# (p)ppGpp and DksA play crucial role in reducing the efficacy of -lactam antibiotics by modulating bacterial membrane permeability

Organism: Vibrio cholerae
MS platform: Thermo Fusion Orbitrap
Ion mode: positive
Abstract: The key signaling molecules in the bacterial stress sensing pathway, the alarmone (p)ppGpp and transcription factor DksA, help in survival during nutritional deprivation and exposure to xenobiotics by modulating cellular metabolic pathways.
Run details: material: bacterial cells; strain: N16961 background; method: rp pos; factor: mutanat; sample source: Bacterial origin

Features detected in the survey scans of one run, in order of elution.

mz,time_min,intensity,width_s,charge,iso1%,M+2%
721.5472,10.06,1.1e4,20,-,-,-
745.9706,10.06,1.1e4,11,-,-,-
321.2062,10.06,1.0e4,41,-,-,-
732.5171,10.06,1.0e4,52,-,-,-
571.4291,10.06,9.9e3,9,-,-,-
304.2306,10.06,9.3e3,25,-,-,-
120.9804,10.06,9.2e3,52,-,-,-
706.5018,10.09,1.3e4,34,-,-,-
623.5360,10.09,1.2e4,34,-,-,-
695.4628,10.09,7.3e3,14,-,-,-
715.0010,10.12,1.5e4,43,-,-,-
378.7469,10.12,1.4e4,59,-,-,-
132.1020,10.12,1.3e4,282,-,-,-
273.1851,10.12,1.2e4,21,-,-,-
277.2167,10.12,1.1e4,30,-,-,-
503.3560,10.12,8.2e3,9,-,-,-
554.3713,10.15,1.5e4,16,-,-,-
298.3469,10.15,1.4e4,11,-,-,-
749.5225,10.15,1.4e4,28,-,-,-
549.4161,10.15,1.1e4,14,-,-,-
303.1956,10.15,1.1e4,59,-,-,-
259.2057,10.15,1.0e4,23,-,-,-
667.4307,10.15,9.9e3,30,-,-,-
313.1988,10.15,9.1e3,30,-,-,-
120.0198,10.15,7.4e3,16,-,-,-
603.5345,10.18,1.5e4,43,-,-,-
375.2167,10.18,8.0e3,9,-,-,-
351.0908,10.18,7.8e3,12,-,-,-
730.9757,10.21,1.5e4,39,2,69,-
785.4633,10.21,1.4e4,59,-,-,-
261.1851,10.21,1.1e4,14,-,-,-
434.3606,10.24,1.6e4,7,-,-,-
317.2115,10.24,1.4e4,39,-,-,-
366.3731,10.24,1.3e4,11,-,-,-
527.4026,10.24,1.1e4,11,-,-,-
532.3582,10.27,1.5e4,12,-,-,-
341.2664,10.27,9.1e3,110,-,-,-
411.0939,10.29,1.7e4,7,-,-,-
510.3451,10.29,1.6e4,12,-,-,-
760.4523,10.29,1.6e4,60,-,-,-
297.0825,10.29,1.4e4,39,-,-,-
714.5088,10.29,1.0e4,11,-,-,-
127.0754,10.29,8.9e3,19,-,-,-
141.1638,10.29,8.2e3,12,-,-,-
370.3317,10.32,1.7e4,9,-,-,-
353.3050,10.32,1.5e4,7,-,-,-
267.0327,10.32,1.1e4,112,-,-,-
565.5668,10.32,1.1e4,34,-,-,-
883.5739,10.32,9.0e3,11,-,-,-
786.4673,10.32,7.7e3,30,-,-,-
295.2258,10.35,1.0e4,11,-,-,-
522.4599,10.35,8.9e3,41,-,-,-
617.5128,10.35,7.3e3,16,-,-,-
587.4652,10.38,1.7e4,34,-,-,-
792.5737,10.38,1.4e4,36,-,-,-
750.5371,10.38,1.2e4,55,-,-,-
488.3321,10.38,1.1e4,7,-,-,-
497.2795,10.38,1.1e4,7,-,-,-
560.4707,10.38,1.0e4,25,-,-,-
354.3732,10.38,9.8e3,19,-,-,-
237.2213,10.38,9.0e3,12,-,-,-
722.1656,10.38,8.6e3,11,-,-,-
325.1775,10.38,8.6e3,37,-,-,-
305.2451,10.38,7.8e3,11,-,-,-
734.5328,10.41,1.6e4,37,-,-,-
790.4308,10.41,1.6e4,39,-,-,-
444.4050,10.41,1.5e4,18,-,-,-
669.4475,10.41,1.5e4,39,-,-,-
463.8413,10.41,1.4e4,9,-,-,-
429.7919,10.41,1.4e4,7,-,-,-
774.4586,10.41,1.2e4,32,-,-,-
451.8050,10.41,1.1e4,7,-,-,-
775.5482,10.41,1.1e4,39,-,-,-
295.2264,10.41,8.9e3,18,-,-,-
715.5117,10.41,8.7e3,19,-,-,-
120.0198,10.41,6.8e3,35,-,-,-
300.2897,10.44,1.2e4,7,-,-,-
758.4816,10.44,9.5e3,23,-,-,-
679.5983,10.44,8.5e3,23,-,-,-
825.5260,10.44,8.4e3,41,-,-,-
640.6248,10.44,6.8e3,12,-,-,-
686.4399,10.47,1.6e4,30,-,-,-
155.1067,10.47,9.0e3,25,-,-,-
737.1765,10.47,6.0e3,12,-,-,-
690.2811,10.50,1.4e4,32,-,-,-
710.4863,10.50,1.2e4,12,-,-,-
105.0397,10.50,8.2e3,41,-,-,-
399.3471,10.50,7.9e3,11,-,-,-
109.0761,10.50,7.0e3,34,-,-,-
337.2351,10.53,1.4e4,12,-,-,-
771.5157,10.53,1.3e4,11,-,-,-
312.2616,10.53,1.0e4,16,-,-,-
597.6008,10.53,6.8e3,21,-,-,-
353.2666,10.53,6.5e3,14,-,-,-
469.3291,10.56,1.7e4,14,-,-,-
471.4157,10.56,1.4e4,7,-,-,-
223.2057,10.56,9.0e3,37,-,-,-
414.4307,10.59,1.1e4,11,-,-,-
777.5704,10.59,9.0e3,7,-,-,-
851.5753,10.59,7.8e3,11,-,-,-
